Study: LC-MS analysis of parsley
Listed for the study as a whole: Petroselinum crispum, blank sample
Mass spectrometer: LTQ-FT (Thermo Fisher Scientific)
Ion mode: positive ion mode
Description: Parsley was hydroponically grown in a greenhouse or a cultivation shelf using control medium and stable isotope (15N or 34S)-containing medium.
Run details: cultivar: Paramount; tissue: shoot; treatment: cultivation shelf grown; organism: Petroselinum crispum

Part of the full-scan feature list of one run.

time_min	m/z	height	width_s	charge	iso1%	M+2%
75.25	305.1024	5.0e4	27	-	-	-
75.31	962.2454	2.3e5	30	-	-	-
75.31	584.1606	1.9e5	27	2	82	-
75.31	613.1646	1.8e5	15	-	-	-
75.31	560.3214	1.7e5	27	-	-	-
75.31	675.7496	1.6e5	30	-	-	-
75.31	519.2127	1.3e5	27	-	-	-
75.31	520.7162	1.1e5	27	-	-	-
75.31	611.1308	1.1e5	15	-	-	-
75.31	677.0214	1.1e5	35	-	-	-
75.31	470.1202	1.0e5	19	-	-	-
75.31	311.2215	8.8e4	27	-	-	-
75.38	673.1006	1.4e5	27	-	-	-
75.38	518.8353	8.1e4	18	-	-	-
75.38	560.7549	7.6e4	21	-	-	-
75.38	477.1070	6.8e4	21	-	-	-
75.45	813.2283	1.4e5	14	-	-	-
75.45	469.6178	8.8e4	30	-	-	-
75.50	751.2359	2.1e5	17	1	42	-
75.50	767.2086	1.9e5	17	1	39	-
75.50	711.2423	1.3e5	17	-	-	-
75.60	607.3441	3.7e4	25	-	-	-
75.67	217.0493	4.7e4	116	-	-	-
75.82	198.1850	2.2e4	13	-	-	-
75.92	696.4155	2.1e5	20	1	34	-
75.92	615.4038	1.2e5	41	1	44	-
75.92	661.3777	1.2e5	23	1	38	-
75.92	701.3701	8.6e4	26	-	-	-
75.92	717.3452	7.3e4	17	-	-	-
75.92	517.3382	6.3e4	22	-	-	-
75.92	499.3277	4.8e4	16	-	-	-
75.92	355.2835	4.2e4	19	-	-	-
75.98	293.2106	6.6e4	25	-	-	-
75.98	333.2034	2.4e4	25	-	-	-
76.09	1122.3550	3.7e4	54	-	-	-
76.14	402.3570	1.3e5	15	-	-	-
76.14	964.8238	6.9e4	35	-	-	-
76.14	750.2024	4.3e4	28	-	-	-
76.14	612.6451	3.9e4	54	-	-	-
76.14	519.2123	3.4e4	46	-	-	-
